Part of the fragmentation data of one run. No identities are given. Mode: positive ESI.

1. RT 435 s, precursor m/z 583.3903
strong (>30%): 583.3928
medium (5-30%): 365.1438 337.1033 193.1494 385.1338 159.0204 279.2474 244.1710 175.1373 315.1741 121.0747 505.3291 167.1043 338.1140 535.0724 567.2474 371.2216 247.2331 324.8608

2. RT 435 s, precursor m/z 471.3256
strong (>30%): 363.1674 251.0452 419.2350 468.5433 142.9437 307.1156
medium (5-30%): 468.4380 295.2381 147.1139 460.8728 264.9711 283.2644 385.2379 228.8708 311.1606 370.8036 371.1118 229.0108 275.0099 469.4324 449.0028 293.1325 153.9862 325.0016

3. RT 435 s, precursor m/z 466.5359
strong (>30%): 466.5352
weak (<5%): 324.7591 183.2076 267.1162 101.0668 316.9031 208.0592 281.1406 371.1562 231.0217 239.1437 421.3478 186.9157 288.1228 350.9573 190.9233 240.1599 338.9633 463.2815 365.1475 374.0256 385.1055 391.0852

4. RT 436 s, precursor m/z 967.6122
strong (>30%): 967.6155
medium (5-30%): 963.6683 922.6212 648.7010 284.1574 923.1715 578.3918 657.0150 530.7629 241.1042 304.2257 964.6658 749.3809 921.5864 412.9655 493.1494 294.0328 633.3815 921.6395
weak (<5%): 246.2408 394.9566 609.9414 788.1414 931.1203 287.9916 557.3131 278.8826 440.7781

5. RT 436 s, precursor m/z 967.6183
strong (>30%): 967.6237
medium (5-30%): 963.6807 87.0420 939.3796 964.6713 964.5346 921.6168 115.9638
weak (<5%): 387.2459 242.0160 963.5426 497.2943 658.9122 425.3645 819.4106 855.5549 863.5618 270.9349 480.7484 679.9749 701.5055 961.0683 222.8940 266.8702 340.8861 607.0654 965.1735 965.2148

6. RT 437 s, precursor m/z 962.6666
strong (>30%): 962.6742 87.0427 145.0713 921.6407 922.6028 203.1401 337.1033 88.0445 288.8575 181.0531 645.6992 955.7889 359.2202 427.0789
medium (5-30%): 296.3236 338.1109 459.0932 895.9958 621.2700 649.3771 716.9888 497.2835 645.3842 875.6198 923.6221 879.5630 921.5839 869.0080

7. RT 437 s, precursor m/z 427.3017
strong (>30%): 427.3022
medium (5-30%): 425.2840 411.2704 141.1252 90.9741 339.3265 122.9601 349.1975 425.4891
weak (<5%): 101.0720 184.1141 126.0118 402.3139 425.2452 288.7794 319.1800 364.8226 389.3356 97.0296 305.0660 336.3249 331.8080 424.3852

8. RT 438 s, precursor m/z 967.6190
strong (>30%): 967.6166
medium (5-30%): 87.0426 921.6291 963.6774 474.8140 651.3120 791.6307 964.6624 743.5620
weak (<5%): 863.5894 204.0839 842.7207 213.9818 923.6296 964.8718 364.8544 654.7280 823.2438 848.8743 615.8840 664.3337 691.9855 754.1550 823.7099 961.1804 844.9365 950.6561 963.4272

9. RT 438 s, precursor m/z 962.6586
strong (>30%): 921.6043 485.0517 875.5966 382.8634 164.9189 450.2466 922.6108 216.9892 197.0668 277.1396 338.1035 438.7902 863.5649 164.9391 705.4072 800.0745 145.0807 501.3431 271.0016
medium (5-30%): 300.1046 359.1485 603.4114 380.1871 293.1994 567.6857 648.4008 873.7623 858.1622

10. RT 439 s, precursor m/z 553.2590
strong (>30%): 553.2523 550.6293
medium (5-30%): 337.1119 142.9445 300.2960 174.0634 551.6262 551.5959 86.0225 354.8313 164.9226 471.0944 508.9456 452.3379 529.5035 551.4843 424.2695 471.3578 359.7686 357.1087 388.2078 489.3456 355.1872 412.9249 87.0413 95.0082 175.1443 524.7371

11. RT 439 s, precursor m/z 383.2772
strong (>30%): 383.2764
medium (5-30%): 360.9731 272.8947 164.9272 363.1815 149.1306 346.8060 254.8778 285.0422 366.8892 262.9020 321.3130 381.1340 82.9436 295.2398 363.3035 339.2213
weak (<5%): 283.8745

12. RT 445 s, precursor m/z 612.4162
strong (>30%): 612.4120
medium (5-30%): 175.1345 602.9121 337.1012 159.0260 186.1198 205.1691 80.0228 149.0580 273.1591 284.2599 578.2708 425.8072 81.0280 320.8330 592.5443
weak (<5%): 512.8243 563.5499 610.5809 313.0561 610.4337 155.0691 389.2476 530.1631 568.8889 602.4272

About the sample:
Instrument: maXis
Preparation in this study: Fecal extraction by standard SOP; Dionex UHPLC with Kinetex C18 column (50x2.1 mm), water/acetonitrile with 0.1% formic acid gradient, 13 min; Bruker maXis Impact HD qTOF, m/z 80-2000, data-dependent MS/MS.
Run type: pooled QC
Data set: Danone fermentation study
